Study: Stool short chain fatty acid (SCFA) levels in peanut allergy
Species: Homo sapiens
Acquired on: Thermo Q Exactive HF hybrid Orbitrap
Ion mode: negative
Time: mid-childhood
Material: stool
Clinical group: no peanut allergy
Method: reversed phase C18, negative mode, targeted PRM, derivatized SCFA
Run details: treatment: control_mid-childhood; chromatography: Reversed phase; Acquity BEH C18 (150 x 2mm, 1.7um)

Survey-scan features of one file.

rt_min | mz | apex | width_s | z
8.66 | 379.2347 | 9.5e4 | 15 | -
8.66 | 388.1042 | 6.2e4 | 4 | -
8.66 | 485.0059 | 3.6e4 | 4 | -
8.66 | 205.9357 | 5.0e4 | 1 | -
8.69 | 181.9761 | 3.9e4 | 7 | -
8.71 | 215.8685 | 4.7e4 | 58 | -
8.71 | 205.9357 | 4.5e4 | 3 | -
8.72 | 226.9975 | 4.0e4 | 7 | -
8.75 | 213.0152 | 5.3e4 | 2 | -
8.77 | 349.9382 | 4.2e4 | 60 | -
8.82 | 263.8780 | 9.1e4 | 3 | 1
8.83 | 165.9785 | 7.6e4 | 3 | 1
8.85 | 181.9761 | 3.8e4 | 18 | -
8.86 | 472.1597 | 6.2e4 | 3 | 1
8.92 | 226.9975 | 4.2e4 | 7 | -
8.92 | 181.9736 | 4.3e4 | 8 | -
8.93 | 464.1181 | 7.7e4 | 3 | 1
8.94 | 401.1224 | 4.3e5 | 3 | 1
8.94 | 437.0992 | 5.9e4 | 3 | 1
8.94 | 226.9975 | 4.1e4 | 4 | -
8.95 | 194.9240 | 5.6e4 | 21 | -
8.97 | 215.1289 | 1.3e5 | 4 | 1
8.98 | 329.1110 | 1.1e5 | 3 | 1
8.98 | 334.1029 | 9.2e4 | 3 | 1
8.98 | 302.0920 | 4.4e4 | 3 | 1
8.99 | 266.1152 | 1.3e6 | 3 | 1
9.01 | 341.1262 | 6.1e4 | 3 | 1
9.03 | 205.9358 | 5.0e4 | 20 | -
9.03 | 226.9975 | 3.8e4 | 3 | -
9.04 | 213.0153 | 2.0e5 | 26 | -
9.06 | 194.9241 | 5.3e4 | 16 | -
9.08 | 181.9761 | 3.7e4 | 3 | -
9.09 | 401.1225 | 8.2e4 | 3 | 1
9.09 | 226.9975 | 4.1e4 | 8 | -
9.12 | 245.1609 | 7.8e5 | 3 | 1
9.12 | 308.1570 | 7.8e4 | 3 | 1
9.12 | 281.1379 | 5.4e4 | 3 | -
9.13 | 171.9803 | 1.2e5 | 3 | 1
9.13 | 244.1546 | 9.7e4 | 3 | -
9.15 | 205.9358 | 4.6e4 | 7 | -
9.15 | 324.1764 | 6.2e4 | 3 | 1
9.16 | 415.1383 | 9.9e4 | 3 | 1
9.18 | 299.1003 | 1.6e5 | 3 | 1
9.19 | 236.1043 | 2.2e6 | 3 | 1
9.19 | 272.0814 | 1.5e5 | 3 | 1
9.19 | 183.0043 | 1.1e5 | 2 | 1
9.19 | 180.9232 | 4.0e4 | 4 | -
9.22 | 370.0262 | 3.5e4 | 7 | -
9.23 | 347.0863 | 9.1e4 | 5 | -
9.23 | 282.1349 | 6.6e4 | 5 | -
9.23 | 345.0575 | 5.6e4 | 4 | -
9.23 | 307.0513 | 3.9e4 | 3 | -
9.24 | 281.1377 | 8.1e6 | 4 | 1
9.24 | 308.1569 | 2.0e6 | 5 | 1
9.24 | 291.1667 | 1.7e6 | 4 | 1
9.24 | 359.1543 | 3.9e5 | 6 | 1
9.24 | 342.0519 | 1.0e5 | 8 | -
9.24 | 344.0497 | 7.8e4 | 8 | -
9.24 | 380.0552 | 7.8e4 | 5 | -
9.24 | 329.1936 | 6.4e4 | 5 | -
9.24 | 325.0874 | 6.0e4 | 6 | -
9.24 | 349.0820 | 4.5e4 | 4 | -
9.24 | 321.1771 | 4.3e4 | 5 | -
9.25 | 245.1606 | 1.2e8 | 4 | 1
9.25 | 491.3296 | 1.8e6 | 4 | 1
9.25 | 246.1586 | 1.1e6 | 4 | 1
9.25 | 313.1487 | 6.0e5 | 5 | 1
9.25 | 390.0840 | 3.7e5 | 4 | -
9.25 | 213.0153 | 9.5e4 | 6 | -
9.25 | 343.1286 | 6.2e4 | 4 | -
9.25 | 391.0924 | 4.6e4 | 4 | -
9.25 | 333.1775 | 4.6e4 | 4 | -
9.25 | 343.1381 | 4.4e4 | 4 | -
9.25 | 381.1363 | 4.2e4 | 4 | -
9.25 | 479.2121 | 3.7e4 | 4 | -
9.26 | 490.3234 | 4.8e5 | 4 | -
9.26 | 458.0716 | 3.9e5 | 5 | 1
9.26 | 282.1286 | 3.2e5 | 4 | -
9.26 | 242.1770 | 2.1e5 | 3 | -
9.26 | 279.1252 | 1.4e5 | 4 | -
9.26 | 335.1930 | 1.3e5 | 4 | 1
9.26 | 489.3171 | 8.6e4 | 3 | -
9.26 | 327.0853 | 6.9e4 | 5 | -
9.26 | 358.1481 | 6.5e4 | 4 | -
9.26 | 389.0778 | 5.6e4 | 4 | -
9.26 | 345.0862 | 4.6e4 | 4 | -
9.26 | 309.1545 | 4.0e4 | 4 | -
9.27 | 244.1548 | 1.5e7 | 4 | -
9.27 | 280.1315 | 9.8e5 | 4 | -
9.27 | 290.1604 | 2.2e5 | 4 | -
9.27 | 181.9761 | 4.9e4 | 6 | -
9.27 | 234.9121 | 4.8e4 | 4 | -
9.27 | 363.0973 | 3.7e4 | 4 | -
9.27 | 448.0427 | 3.5e4 | 5 | -
9.27 | 243.1487 | 2.0e6 | 4 | -
9.27 | 242.1424 | 3.3e5 | 3 | -
9.27 | 307.1506 | 3.1e5 | 5 | -
9.27 | 312.1424 | 9.2e4 | 4 | -
9.27 | 157.0112 | 8.5e4 | 95 | -
9.27 | 343.0598 | 6.2e4 | 6 | -
